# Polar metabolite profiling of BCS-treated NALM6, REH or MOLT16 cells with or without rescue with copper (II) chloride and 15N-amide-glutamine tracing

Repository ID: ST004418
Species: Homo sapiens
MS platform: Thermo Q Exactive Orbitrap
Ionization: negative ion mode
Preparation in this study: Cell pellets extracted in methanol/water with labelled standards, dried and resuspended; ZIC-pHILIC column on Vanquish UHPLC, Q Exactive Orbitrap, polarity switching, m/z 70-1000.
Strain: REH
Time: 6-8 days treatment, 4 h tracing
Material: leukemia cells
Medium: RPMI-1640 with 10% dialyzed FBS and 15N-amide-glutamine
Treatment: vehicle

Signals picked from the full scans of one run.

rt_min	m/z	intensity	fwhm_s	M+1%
8.02	103.004	6.9e6	4	-
8.02	88.004	6.1e6	7	-
8.02	94.981	5.8e6	7	-
8.02	147.032	5.3e6	7	-
8.02	206.032	2.9e6	9	-
8.07	257.982	7.6e6	4	14
8.07	381.049	3.6e6	9	12
8.09	363.039	1.0e7	9	11
8.09	336.047	6.5e6	7	-
8.17	257.982	3.5e6	3	12
8.24	335.044	4.5e7	4	11
8.24	103.004	3.1e7	6	-
8.24	337.059	1.2e7	4	12
8.24	334.048	1.1e7	4	-
8.24	201.053	1.0e7	9	7
8.24	164.029	8.5e6	16	-
8.24	94.981	4.5e6	6	-
8.26	307.048	4.6e7	5	-
8.34	327.058	3.5e6	3	9
8.36	307.049	9.0e7	3	10
8.36	279.054	8.9e7	3	9
8.36	335.044	4.9e7	3	11
8.36	306.053	2.2e7	4	-
8.36	278.058	2.2e7	4	-
8.36	309.064	1.9e7	4	10
8.36	334.048	1.2e7	4	-
8.36	365.993	1.2e7	4	16
8.36	308.067	4.6e6	4	-
8.36	336.063	3.6e6	4	-
8.36	320.999	3.3e6	10	10
8.36	341.019	3.1e6	4	11
8.36	263.059	2.8e6	6	8
8.39	165.042	3.4e7	15	6
8.41	135.032	1.7e8	12	5
8.41	163.026	1.6e8	16	-
8.41	191.021	9.4e6	6	8
8.41	309.047	9.0e6	4	10
8.41	281.051	4.0e6	4	9
8.41	147.031	4.0e6	4	-
8.41	226.997	3.9e6	4	6
